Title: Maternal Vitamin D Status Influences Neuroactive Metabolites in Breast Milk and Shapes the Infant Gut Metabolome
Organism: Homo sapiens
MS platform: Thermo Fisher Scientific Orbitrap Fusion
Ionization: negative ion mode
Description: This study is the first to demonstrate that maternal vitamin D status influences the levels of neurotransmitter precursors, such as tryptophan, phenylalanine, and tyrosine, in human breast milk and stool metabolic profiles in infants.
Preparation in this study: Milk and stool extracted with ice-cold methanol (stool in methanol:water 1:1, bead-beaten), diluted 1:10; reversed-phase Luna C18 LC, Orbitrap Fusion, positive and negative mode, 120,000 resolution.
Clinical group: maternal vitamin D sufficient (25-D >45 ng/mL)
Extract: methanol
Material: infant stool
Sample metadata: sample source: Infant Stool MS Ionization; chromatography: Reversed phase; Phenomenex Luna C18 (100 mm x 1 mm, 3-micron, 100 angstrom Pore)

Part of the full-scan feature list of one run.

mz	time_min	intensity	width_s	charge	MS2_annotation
482.789	0.04	5.0e5	4	1
554.718	0.05	1.6e5	4	1
146.939	0.08	4.7e5	2	-
190.928	0.23	8.6e5	31	-
146.939	0.25	4.8e5	7	-
146.939	0.31	3.6e5	4	-
158.082	0.31	1.7e5	5	-
116.928	0.32	1.4e5	5	-
146.939	0.37	3.3e5	5	-
146.939	0.49	3.0e5	5	-
116.928	0.50	2.6e5	12	-
158.082	0.50	1.7e5	9	-
174.956	0.54	1.3e5	3	1
146.939	0.61	2.8e5	6	-
116.928	0.64	3.2e5	3	-
158.082	0.67	1.8e5	8	-
146.939	0.71	2.4e5	6	-
158.082	0.76	1.7e5	5	-
146.939	0.78	2.1e5	3	-
116.929	0.81	3.8e5	5	-
158.082	0.81	1.6e5	6	-
146.939	0.85	1.9e5	10	-
190.928	0.88	3.3e5	37	-
116.928	0.91	4.4e5	2	-
145.931	0.96	1.4e5	11	-
116.928	1.03	5.2e5	7	-
145.931	1.12	1.4e5	7	1
116.928	1.13	5.0e5	3	-
146.939	1.15	1.4e5	2	-
145.931	1.18	1.6e5	8	-
146.939	1.18	1.4e5	4	-
116.928	1.19	5.0e5	4	-
116.928	1.21	5.2e5	2	-
235.926	1.23	1.0e6	65	-
116.928	1.24	5.6e5	7	-
158.082	1.25	1.7e5	22	-
146.939	1.31	1.3e5	6	-
158.082	1.34	1.7e5	14	-
146.939	1.35	1.2e5	2	-
145.931	1.38	1.5e5	8	-
116.928	1.39	5.7e5	3	-
352.853	1.40	2.4e5	46	-
116.929	1.42	5.5e5	3	-
207.931	1.42	1.5e5	64	-
158.082	1.55	1.5e5	34	-
304.909	1.55	1.5e5	10	1
275.906	1.56	2.2e5	10	-
130.984	1.59	1.9e5	11	1
386.939	1.59	1.2e5	6	1
116.928	1.60	4.5e5	3	-
272.959	1.61	6.4e5	8	1
174.956	1.62	1.6e5	12	-
158.979	1.63	1.1e6	13	1
112.986	1.66	1.9e5	2	-
226.966	1.67	2.4e5	9	1
128.960	1.68	2.5e5	2	-
242.940	1.68	1.5e5	10	1
112.986	1.69	3.5e5	2	-
394.888	1.72	1.3e5	10	1
112.986	1.74	5.4e5	4	-
128.960	1.74	5.2e5	4	1
112.986	1.76	6.1e5	4	1
280.908	1.76	2.7e5	11	1
348.895	1.76	1.5e5	11	-
380.843	1.77	1.3e5	10	-
364.869	1.79	2.4e5	9	1
154.062	1.79	1.5e5	16	1
112.986	1.80	6.5e5	4	-
128.960	1.80	6.4e5	9	-
296.882	1.80	2.1e5	10	1
264.935	1.80	1.6e5	11	1
173.104	1.80	1.3e5	11	1	C6H13N4O2-
216.939	1.87	1.4e5	18	-
158.979	1.90	1.4e5	4	-
116.928	1.93	4.0e5	5	-
159.078	1.95	2.6e5	10	-
132.030	2.00	5.8e5	3	-
146.046	2.01	2.1e6	3	-
145.062	2.01	2.3e5	11	1
334.125	2.01	1.3e5	10	1
132.030	2.03	1.1e6	4	-	C4H7NO4 [M-H]-
118.051	2.03	2.5e5	12	1
284.099	2.04	2.1e5	12	1
124.007	2.04	1.3e5	3	-	C2H6NO3S-
258.029	2.06	1.9e6	14	-	C6H12NO8S-
119.035	2.07	1.4e5	4	-
181.072	2.07	1.2e5	4	-
146.046	2.09	2.9e6	6	1
128.035	2.09	2.5e5	13	1
124.007	2.09	1.6e5	3	1	C2H6NO3S-
225.062	2.10	3.4e6	20	1
132.030	2.10	1.3e6	15	1	C4H7NO4 [M-H]-
298.114	2.10	4.3e5	12	1
326.109	2.10	2.1e5	11	1
146.046	2.13	2.6e6	6	-
223.046	2.14	3.7e5	16	1
119.035	2.15	2.6e5	5	-
179.056	2.16	3.0e6	18	1
143.035	2.16	2.2e5	19	1	C6H7O4-
113.024	2.16	1.8e5	13	-
193.035	2.16	1.3e5	3	-
161.046	2.19	3.2e5	19	1
480.184	2.19	2.1e5	15	-
181.072	2.19	2.0e5	10	1
116.929	2.20	3.7e5	2	-
387.114	2.22	3.4e5	13	-
128.035	2.22	1.5e5	7	-
119.035	2.25	4.8e5	6	-
116.928	2.25	4.1e5	4	-
193.035	2.27	3.9e5	10	1	C6H9O7-
339.140	2.27	1.3e5	21	-
367.135	2.28	3.1e5	11	1
353.120	2.28	1.7e5	10	1
195.051	2.28	1.3e5	16	-
266.088	2.31	2.8e6	12	1
119.035	2.31	5.5e5	4	-
220.083	2.32	9.0e5	17	-
310.078	2.32	3.0e5	9	1
299.098	2.33	1.4e5	14	-
168.989	2.35	5.2e5	14	-
207.051	2.37	3.8e5	5	1
211.082	2.38	6.2e5	12	-
165.077	2.39	1.0e6	13	1
116.929	2.40	4.0e5	3	-
158.082	2.41	1.4e5	21	-
239.077	2.42	1.5e5	7	1
119.035	2.43	4.4e5	3	-
209.067	2.44	4.8e6	17	1
163.061	2.44	1.9e6	17	1	C6H11O5-
145.051	2.44	4.9e5	14	1	C6H9O4-
101.024	2.44	2.5e5	28	-
371.119	2.45	1.1e6	10	1
533.172	2.45	2.3e5	9	1
127.040	2.45	2.3e5	8	1	C6H7O3-
325.114	2.45	1.6e5	10	1
116.928	2.46	6.0e5	5	-
132.030	2.49	2.6e5	7	-
135.030	2.49	2.1e5	5	-
127.040	2.51	1.6e5	8	-	C6H7O3-
116.928	2.52	8.6e5	6	-
135.030	2.52	2.6e5	8	1
193.035	2.59	2.8e6	10	1	C6H9O7-
116.928	2.59	9.2e5	5	-
194.039	2.59	1.9e5	9	1
145.051	2.62	2.6e5	2	-
116.928	2.63	8.8e5	2	-
293.081	2.63	3.3e5	13	1
119.035	2.65	6.1e5	3	1
119.035	2.67	6.1e5	7	-
165.077	2.67	2.9e5	5	-
380.041	2.67	2.8e5	28	1
145.051	2.68	2.6e5	6	-
116.928	2.72	8.8e5	4	-
116.928	2.73	7.9e5	3	-
165.077	2.75	1.8e5	8	-
168.989	2.77	5.2e5	14	-
158.082	2.77	1.3e5	6	-
167.021	2.80	3.9e5	12	1	C5H3N4O3-
261.978	2.81	2.3e5	36	-
145.051	2.84	1.8e5	8	-
116.928	2.85	7.0e5	10	-
119.035	2.87	2.7e5	8	-
309.102	2.88	3.0e5	11	1
308.099	2.91	2.5e6	11	-
145.051	2.94	1.4e5	4	-
133.014	2.97	2.9e5	7	-	C4H5O5-
133.014	2.99	3.0e5	13	1	C4H5O5-
168.989	3.00	5.8e5	13	-
235.926	3.00	1.7e5	13	1
116.928	3.00	5.9e5	10	-
119.035	3.00	1.4e5	5	-
197.808	3.08	8.4e5	7	1
199.038	3.08	3.6e5	8	1
215.033	3.08	1.8e5	9	1
195.811	3.08	6.9e5	7	-
259.013	3.12	4.9e6	12	1	C6H11O9S-
421.066	3.18	1.8e6	16	1
201.008	3.22	2.7e5	10	1
133.014	3.22	1.9e5	13	-
116.928	3.25	5.1e5	4	-
158.082	3.32	1.5e5	4	-
158.082	3.34	1.5e5	4	-
116.928	3.35	5.1e5	3	-
235.926	3.35	2.3e5	16	-
170.997	3.35	2.0e5	11	1	C3H7O6S-
168.989	3.36	6.2e5	66	-
157.025	3.43	1.6e5	12	1	C5H5N2O4-
371.119	3.45	3.1e5	9	1
209.067	3.45	1.7e5	9	-
415.145	3.46	2.6e5	6	1
116.928	3.49	5.0e5	4	-
231.968	3.50	6.1e5	8	1
158.082	3.50	1.4e5	9	-
116.929	3.54	4.7e5	2	-
168.024	3.54	2.1e5	3	1
167.021	3.59	4.7e6	11	1
335.049	3.59	8.0e5	7	1	C10H7N8O6-
147.030	3.59	2.9e5	3	-
266.946	3.59	2.4e5	10	1
300.039	3.59	2.4e5	17	1
